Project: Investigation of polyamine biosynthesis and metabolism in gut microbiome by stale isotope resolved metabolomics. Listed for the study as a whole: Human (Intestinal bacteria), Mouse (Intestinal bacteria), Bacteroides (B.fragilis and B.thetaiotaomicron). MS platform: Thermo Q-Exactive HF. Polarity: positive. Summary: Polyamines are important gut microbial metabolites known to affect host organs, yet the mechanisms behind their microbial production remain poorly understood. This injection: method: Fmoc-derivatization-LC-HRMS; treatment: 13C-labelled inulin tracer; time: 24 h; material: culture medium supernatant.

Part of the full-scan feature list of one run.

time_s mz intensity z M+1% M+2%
668 101.0600 1.7e6 - - -
668 114.0915 1.4e6 - - -
669 102.1280 2.2e6 - - -
669 88.1126 1.9e6 - - -
669 131.1561 1.0e6 - - -
669 130.1189 8.6e5 - - -
670 99.0808 2.5e6 - - -
670 130.1546 2.3e6 - - -
670 130.1206 5.5e5 - - -
671 130.1992 8.2e5 1 11 -
671 273.1846 5.9e5 1 19 -
671 121.0284 1.1e6 - - -
671 303.1803 5.5e5 - - -
672 131.1561 1.1e6 - - -
672 149.0169 5.7e5 - - -
673 317.1145 1.0e6 1 21 -
675 130.1187 7.1e5 - - -
675 121.0285 1.7e6 1 11 -
675 130.1666 7.7e5 - - -
676 99.0808 2.2e6 - - -
676 114.0915 1.2e6 - - -
676 130.1986 8.0e5 - - -
676 130.1544 2.2e6 - - -
676 102.1280 2.2e6 - - -
676 88.1125 1.8e6 - - -
677 99.0808 2.1e6 - - -
677 101.0600 1.6e6 - - -
678 114.0915 1.2e6 - - -
679 114.0915 1.2e6 - - -
679 131.1659 6.2e5 - - -
680 99.0808 2.1e6 - - -
680 131.1560 1.2e6 - - -
682 101.0600 1.5e6 - - -
682 114.0915 1.3e6 - - -
683 102.1280 2.4e6 - - -
684 114.0915 1.2e6 - - -
686 80.0501 1.0e6 - - -
686 107.0494 2.9e6 - - -
686 99.0808 2.1e6 - - -
687 102.1280 2.3e6 1 8 -
687 114.0915 1.3e6 - - -
689 80.0500 1.0e6 - - -
689 102.1280 2.1e6 - - -
689 131.1567 1.1e6 - - -
689 114.0915 1.1e6 - - -
690 99.0808 1.9e6 - - -
691 131.1560 1.2e6 - - -
691 107.0495 2.3e6 - - -
691 114.0915 1.1e6 - - -
691 130.1186 8.6e5 - - -
692 88.1126 2.2e6 - - -
692 99.0808 1.8e6 - - -
692 102.1280 2.3e6 - - -
692 130.1204 7.2e5 - - -
694 102.1280 2.2e6 - - -
694 81.0704 5.2e5 - - -
695 114.0915 1.1e6 - - -
698 88.1125 2.1e6 - - -
698 114.0915 1.2e6 - - -
699 99.0808 1.4e6 - - -
701 101.0600 1.2e6 - - -
702 102.1280 2.2e6 - - -
702 107.0494 2.2e6 - - -
702 88.1126 2.1e6 - - -
702 99.0808 1.5e6 - - -
706 107.0494 2.2e6 - - -
706 80.0501 1.1e6 - - -
708 131.1561 1.3e6 - - -
709 88.1126 2.3e6 - - -
709 107.0494 2.0e6 - - -
710 99.0808 1.3e6 - - -
710 130.1189 8.7e5 - - -
710 130.1974 5.7e5 - - -
711 89.0602 5.4e5 - - -
712 102.1280 2.4e6 - - -
712 99.0808 1.3e6 - - -
712 114.0916 9.9e5 - - -
714 102.1280 2.4e6 - - -
714 80.0501 1.1e6 - - -
717 130.1978 9.8e5 - - -
717 130.1201 1.1e6 - - -
718 130.1685 5.9e5 - - -
719 80.0501 1.1e6 - - -
719 130.1989 1.1e6 - - -
719 99.0808 1.1e6 - - -
720 130.1189 1.0e6 1 12 -
720 131.1567 1.0e6 - - -
721 102.1281 2.6e6 - - -
721 130.1665 1.3e6 - - -
721 130.2003 6.6e5 - - -
721 88.1126 2.1e6 1 7 -
721 131.1560 1.2e6 - - -
723 130.1199 9.1e5 - - -
724 88.1126 2.3e6 - - -
724 99.0808 1.0e6 - - -
724 130.1185 8.8e5 - - -
726 130.1541 2.8e6 - - -
726 88.1126 2.3e6 - - -
726 130.1993 8.5e5 - - -
727 130.1196 9.4e5 - - -
